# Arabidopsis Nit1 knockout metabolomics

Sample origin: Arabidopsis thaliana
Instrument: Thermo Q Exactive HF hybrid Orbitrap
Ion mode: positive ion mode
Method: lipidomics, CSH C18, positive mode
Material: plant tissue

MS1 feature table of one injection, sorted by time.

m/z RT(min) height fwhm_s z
668.656 7.86 2.9e6 4 1
397.383 7.86 2.5e6 4 1
690.639 7.86 1.1e6 4 1
782.646 7.86 9.7e5 4 1
1002.775 7.86 8.2e5 4 1
575.504 7.86 6.6e5 4 1
1007.729 7.86 4.8e5 4 -
1032.841 7.86 4.4e5 7 -
787.601 7.86 4.3e5 3 1
536.439 7.86 4.2e5 5 -
425.290 7.86 3.5e5 3 -
877.633 7.88 3.2e5 4 -
710.667 7.89 2.0e6 5 1
597.489 7.89 9.7e5 4 1
595.473 7.89 9.3e5 4 1
854.665 7.89 7.1e5 4 1
680.657 7.89 5.6e5 4 1
747.608 7.89 5.5e5 6 1
846.696 7.89 4.1e5 4 1
130.161 7.89 3.7e5 20 -
1008.733 7.89 3.5e5 4 -
1033.843 7.89 3.2e5 8 1
194.121 7.89 3.1e5 6 -
878.707 7.90 3.7e5 3 1
813.570 7.90 3.2e5 4 1
732.649 7.92 6.7e5 6 1
958.271 7.92 1.3e6 3 -
933.272 7.92 1.2e6 4 -
784.661 7.92 9.3e5 3 1
908.344 7.92 6.6e5 2 -
960.272 7.92 6.6e5 4 -
789.617 7.92 5.4e5 5 1
167.034 7.92 5.1e5 2 -
892.239 7.92 4.6e5 3 -
976.337 7.92 3.1e5 4 1
907.366 7.93 7.0e5 4 -
908.365 7.93 6.6e5 4 1
227.068 7.93 5.3e5 4 -
957.272 7.94 1.2e6 4 -
226.561 7.94 1.1e6 4 -
934.271 7.94 1.1e6 4 1
226.811 7.94 1.0e6 4 2
227.061 7.94 9.6e5 4 2
959.273 7.94 9.5e5 4 -
226.568 7.94 6.8e5 4 -
226.818 7.94 6.2e5 4 2
907.155 7.94 6.0e5 3 -
908.153 7.94 5.7e5 3 -
961.270 7.94 4.2e5 3 -
891.239 7.94 4.1e5 4 -
893.236 7.94 3.8e5 3 1
749.623 7.95 3.7e5 6 -
216.923 7.96 5.2e5 8 -
302.145 7.98 1.8e6 8 1
323.197 7.98 4.1e5 7 -
1037.794 7.98 4.0e5 6 1
226.952 7.98 6.6e5 8 -
214.080 8.00 1.7e6 23 -
180.160 8.00 3.1e5 6 -
636.573 8.00 3.2e5 3 1
922.733 8.01 3.1e6 3 1
900.751 8.01 2.7e6 4 1
413.267 8.01 2.4e6 8 1
878.521 8.01 6.7e5 4 2
842.665 8.01 5.9e5 4 -
317.115 8.01 5.8e5 8 -
371.241 8.01 4.1e5 2 -
623.682 8.02 1.3e6 4 1
558.559 8.02 1.0e6 3 1
722.646 8.02 4.6e5 5 1
581.637 8.02 4.0e5 3 1
637.698 8.02 3.8e5 4 1
214.102 8.02 1.3e6 22 -
867.649 8.02 6.1e5 4 1
150.027 8.05 2.9e6 9 1
862.694 8.05 1.4e6 4 1
784.662 8.05 9.5e5 4 1
409.384 8.05 5.3e5 4 1
716.551 8.06 4.2e5 6 -
214.109 8.06 3.5e5 13 -
819.627 8.07 3.6e6 4 1
625.578 8.07 3.4e6 4 1
664.537 8.07 9.8e5 5 -
824.648 8.07 7.7e5 6 1
197.081 8.07 5.4e5 4 -
151.889 8.07 5.2e5 4 -
161.887 8.07 4.1e5 6 -
712.683 8.07 3.9e5 3 -
160.899 8.07 3.7e5 4 -
884.540 8.07 3.1e5 2 -
883.037 8.07 4.2e5 3 2
818.688 8.08 3.4e6 3 1
160.648 8.08 7.9e5 4 -
160.652 8.08 5.4e5 4 -
670.636 8.09 2.7e6 5 1
663.534 8.09 2.0e6 5 -
131.163 8.09 1.8e6 3 -
383.368 8.09 1.4e6 4 1
823.643 8.09 1.3e6 6 -
715.547 8.09 1.1e6 5 -
705.519 8.09 8.9e5 6 1
350.255 8.09 8.7e5 154 -
669.616 8.09 7.9e5 4 -
650.569 8.09 5.2e5 5 -
830.688 8.09 3.3e5 3 1
884.038 8.09 3.3e5 3 -
665.537 8.09 3.3e5 3 -
925.711 8.12 4.5e5 3 1
844.704 8.12 3.3e5 6 -
749.625 8.12 5.7e5 4 1
849.660 8.14 4.4e5 4 1
198.177 8.14 3.1e5 4 -
214.071 8.15 3.7e5 10 -
213.233 8.15 3.3e5 3 -
830.664 8.15 3.9e5 3 1
708.630 8.15 3.7e5 3 1
413.267 8.16 2.3e6 7 -
226.952 8.16 7.9e5 7 -
216.923 8.17 6.5e5 6 -
214.106 8.17 5.7e5 53 -
325.221 8.18 4.1e5 12 -
414.270 8.19 6.7e5 6 -
547.510 8.19 5.2e5 5 1
716.652 8.20 2.0e6 4 1
317.115 8.20 5.8e5 7 -
703.601 8.20 3.5e5 2 1
966.264 8.22 5.7e5 3 1
425.378 8.22 4.5e5 4 -
409.384 8.22 3.7e5 3 1
784.550 8.22 3.6e5 5 1
644.599 8.23 3.2e5 3 -
214.145 8.23 3.7e5 6 -
279.177 8.23 3.6e5 41 -
163.133 8.24 1.8e6 35 -
846.294 8.24 6.9e5 4 1
214.034 8.24 3.9e5 25 -
597.489 8.25 2.6e6 5 1
720.651 8.25 3.5e5 4 -
765.009 8.25 3.2e5 3 2
599.503 8.25 5.6e5 5 1
595.472 8.25 4.9e5 4 -
596.476 8.25 3.2e5 3 -
214.148 8.26 3.5e5 16 -
194.121 8.27 3.9e5 8 -
338.342 8.27 3.4e5 12 1
615.536 8.28 1.1e6 4 1
694.636 8.28 4.4e5 3 1
352.249 8.28 4.0e5 13 -
279.146 8.28 3.8e5 12 -
401.290 8.29 1.7e6 3 1
663.609 8.29 1.4e6 3 1
393.291 8.29 5.2e5 14 -
532.440 8.29 4.2e5 14 -
853.633 8.29 3.4e5 3 1
425.378 8.30 2.3e6 3 1
698.646 8.30 2.1e6 3 1
391.336 8.30 1.7e6 4 1
177.164 8.30 1.4e6 5 1
407.368 8.30 1.4e6 3 1
134.359 8.30 1.0e6 5 -
413.321 8.30 9.2e5 4 1
768.724 8.30 8.2e5 3 1
878.663 8.30 7.1e5 4 1
134.362 8.30 6.9e5 5 -
134.107 8.30 6.3e5 5 -
444.376 8.30 5.9e5 5 -
231.211 8.30 5.8e5 4 -
699.596 8.30 4.5e5 3 1
134.110 8.30 4.2e5 5 -
812.581 8.30 4.1e5 3 1
167.034 8.30 4.0e5 5 -
769.488 8.30 3.9e5 2 -
134.610 8.30 3.9e5 4 -
335.274 8.30 3.8e5 3 -
551.426 8.30 3.4e5 5 -
325.290 8.31 6.1e5 5 -
457.383 8.31 5.7e5 5 1
553.441 8.31 3.5e6 5 1
268.219 8.31 1.7e6 4 2
203.180 8.31 1.1e6 5 1
445.383 8.31 6.9e5 4 1
595.491 8.31 5.6e5 4 1
724.662 8.31 4.4e5 2 1
279.141 8.31 4.2e5 54 -
121.029 8.31 3.2e5 6 -
698.662 8.34 3.5e6 3 1
858.721 8.34 3.3e6 4 1
749.624 8.34 1.9e6 4 1
863.675 8.34 1.5e6 5 -
179.165 8.34 9.4e5 4 -
766.652 8.34 8.5e5 7 1
341.321 8.34 6.9e5 4 -
179.170 8.34 6.3e5 4 -
586.557 8.34 5.2e5 3 -
217.195 8.34 5.2e5 3 -
179.415 8.34 5.2e5 4 -
381.352 8.34 4.5e5 4 -
189.164 8.34 3.9e5 3 -
327.305 8.34 3.7e5 4 -
259.243 8.34 3.6e5 3 -
587.559 8.34 3.3e5 2 -
179.420 8.34 3.2e5 4 -
191.180 8.34 3.2e5 4 -
676.604 8.35 2.1e6 4 1
477.447 8.35 4.8e5 3 -
663.455 8.35 3.3e5 4 -
743.683 8.35 3.2e5 2 -
652.567 8.35 3.9e5 3 1
850.619 8.36 8.7e5 4 1
864.678 8.36 8.3e5 5 -
737.601 8.36 7.4e5 4 1
771.606 8.36 4.6e5 4 1
784.550 8.37 3.2e5 4 -
884.735 8.38 3.7e5 3 -
867.536 8.38 3.6e5 3 2
698.589 8.39 1.4e6 4 1
276.199 8.39 3.4e5 20 -
409.384 8.40 8.2e5 7 1
889.690 8.40 4.4e5 3 1
245.066 8.41 1.7e6 4 -
1007.290 8.41 1.6e6 4 1
1031.291 8.41 1.4e6 4 -
245.074 8.41 1.0e6 4 -
245.573 8.41 8.5e5 4 2
965.255 8.41 7.1e5 3 1
304.209 8.41 4.6e5 3 -
981.325 8.42 2.3e6 3 -
245.315 8.42 1.6e6 4 -
1032.292 8.42 1.5e6 4 1
245.565 8.42 1.5e6 4 2
981.399 8.42 1.1e6 4 1
245.324 8.42 9.7e5 4 -
245.815 8.42 8.9e5 4 2
981.372 8.42 8.6e5 4 -
245.823 8.42 5.6e5 3 -
735.545 8.42 3.3e5 2 -
1050.358 8.43 5.6e5 4 1
714.656 8.43 6.4e5 4 1
864.707 8.45 2.3e6 4 1
869.665 8.45 1.6e6 3 1
756.994 8.45 3.8e5 3 -
658.615 8.46 3.2e5 4 -
214.148 8.46 3.9e5 23 -
757.496 8.47 3.6e5 3 -
696.688 8.48 5.3e5 4 1
719.673 8.48 3.1e5 3 -
886.615 8.49 3.7e6 4 1
214.109 8.50 3.3e5 3 -
911.654 8.51 1.0e6 4 1
840.689 8.51 6.9e5 4 1
197.081 8.51 4.7e5 3 -
919.760 8.51 4.5e5 4 -
839.668 8.51 4.3e5 4 -
917.736 8.51 4.1e5 5 -
882.735 8.51 4.0e5 3 1
409.384 8.51 3.7e5 3 1
960.804 8.52 4.4e5 3 1
214.102 8.53 1.5e6 27 -
214.071 8.53 4.3e5 6 -
213.232 8.54 3.1e5 2 -
918.755 8.54 8.4e5 4 -
666.583 8.56 6.7e5 6 1
240.269 8.56 4.1e5 4 -
597.489 8.59 9.1e5 4 1
599.505 8.59 8.7e5 4 1
323.197 8.59 4.2e5 25 -
766.651 8.60 2.2e6 3 1
191.071 8.60 9.3e5 3 -
522.562 8.60 9.0e5 3 1
710.646 8.60 6.6e5 3 1
436.343 8.60 5.9e5 9 -
747.608 8.60 5.4e5 5 1
130.161 8.60 5.4e5 6 -
325.221 8.60 5.2e5 26 -
749.623 8.60 4.8e5 3 1
167.034 8.60 4.4e5 9 -
771.606 8.60 4.2e5 4 -
338.342 8.60 4.0e5 14 -
371.241 8.60 3.9e5 16 -
1010.854 8.60 3.6e5 3 1
769.488 8.60 3.5e5 5 1
532.440 8.60 3.1e5 14 -
942.656 8.63 4.8e5 4 1
214.032 8.64 3.8e5 21 -
1015.810 8.65 3.4e5 5 1
941.653 8.66 6.9e5 5 -
851.674 8.66 3.8e5 3 1
675.591 8.67 1.2e6 4 1
716.672 8.67 6.3e5 4 1
670.636 8.67 5.7e5 4 1
1040.283 8.67 4.1e5 4 1
135.084 8.69 3.8e5 13 -
279.145 8.70 4.0e5 20 -
773.621 8.71 3.1e6 4 1
751.639 8.71 1.8e6 3 1
789.595 8.71 7.6e5 4 1
772.614 8.71 7.5e5 5 -
750.630 8.71 5.3e5 5 -
1017.849 8.71 5.1e5 4 1
1016.848 8.71 4.8e5 3 -
1021.800 8.72 3.3e5 11 -
920.313 8.74 8.9e5 4 1
654.656 8.77 1.0e6 4 1
758.002 8.77 6.3e5 4 2
409.384 8.77 4.8e5 4 1
619.618 8.77 3.1e5 3 1
659.612 8.77 6.3e5 3 1
680.599 8.77 4.2e5 3 1
279.178 8.77 4.0e5 20 -
704.635 8.77 3.7e5 3 1
279.174 8.77 3.3e5 9 -
130.161 8.78 3.8e5 9 -
722.704 8.78 3.4e5 4 1
214.102 8.80 1.5e6 58 -
214.109 8.80 3.7e5 6 -
142.004 8.80 3.5e5 11 -
279.141 8.82 3.8e5 26 -
214.034 8.82 3.9e5 8 -
131.163 8.83 2.2e6 28 -
866.690 8.83 4.3e5 3 -
214.145 8.83 3.6e5 23 -
865.690 8.85 1.2e6 5 -
263.570 8.85 1.2e6 4 -
263.820 8.85 1.2e6 4 -
264.069 8.85 1.1e6 4 2
1105.311 8.85 8.7e5 4 -
860.735 8.85 6.7e5 4 1
264.078 8.85 6.6e5 4 2
1125.379 8.85 6.5e5 3 1
263.579 8.85 6.2e5 4 -
1124.377 8.85 5.6e5 3 -
397.383 8.85 3.7e5 3 -
264.319 8.86 6.8e5 4 2
1039.275 8.86 4.9e5 3 1
1081.311 8.87 1.1e6 4 -
263.829 8.87 6.7e5 4 2
1057.399 8.87 3.8e5 3 -
866.728 8.87 2.4e6 4 1
163.133 8.87 1.8e6 17 -
871.680 8.87 1.7e6 4 1
1082.312 8.87 1.3e6 5 1
1106.308 8.87 9.2e5 4 1
1055.405 8.87 6.5e5 3 -
1063.291 8.87 4.0e5 3 -
900.705 8.91 5.4e5 4 -
913.669 8.92 1.2e6 4 1
955.655 8.92 3.3e5 5 1
214.071 8.92 3.1e5 5 -
920.770 8.93 1.4e6 4 1
962.819 8.93 7.6e5 4 1
919.752 8.93 6.7e5 4 -
882.735 8.93 6.1e5 4 1
223.181 8.93 3.4e5 4 -
214.031 8.94 3.5e5 4 -
704.636 8.95 5.8e5 5 1
543.493 8.95 3.8e5 4 -
764.635 8.95 3.7e5 7 -
214.035 8.98 4.0e5 8 -
214.080 9.00 1.6e6 23 -
323.197 9.00 5.0e5 22 -
769.487 9.00 3.5e5 3 -
150.027 9.03 3.4e6 6 -
1016.846 9.03 1.0e6 6 1
746.002 9.03 8.2e5 4 2
409.384 9.04 2.8e6 3 1
1021.801 9.04 1.0e6 6 1
763.574 9.04 3.7e5 4 -
773.604 9.04 3.6e5 4 1
214.149 9.05 3.5e5 8 -
214.109 9.05 3.4e5 20 -
279.174 9.07 3.7e5 14 -
686.646 9.09 5.8e5 4 1
414.270 9.11 1.1e6 18 -
317.115 9.11 7.8e5 19 -
1115.302 9.11 3.7e5 3 1
338.342 9.11 3.7e5 14 1
1114.302 9.11 3.1e5 3 -
1044.845 9.12 4.0e5 9 -
747.608 9.12 4.0e5 5 1
338.233 9.12 3.4e5 22 -
247.167 9.13 5.7e5 254 -
163.133 9.13 1.7e6 4 -
213.190 9.13 4.0e5 3 -
761.643 9.15 3.2e5 3 -
150.027 9.16 3.7e6 6 -
789.690 9.16 2.3e6 4 1
209.081 9.16 1.6e6 3 -
994.332 9.16 1.5e6 3 1
191.071 9.16 1.3e6 2 -
749.697 9.16 1.2e6 4 1
1043.842 9.16 7.3e5 6 -
805.663 9.16 6.5e5 4 1
756.688 9.16 5.1e5 3 1
167.034 9.16 4.9e5 21 -
579.294 9.16 4.6e5 6 -
352.249 9.16 4.4e5 19 -
766.724 9.16 4.1e5 4 -
532.440 9.16 3.6e5 11 -
767.727 9.16 3.4e5 5 -
663.454 9.16 3.4e5 2 1
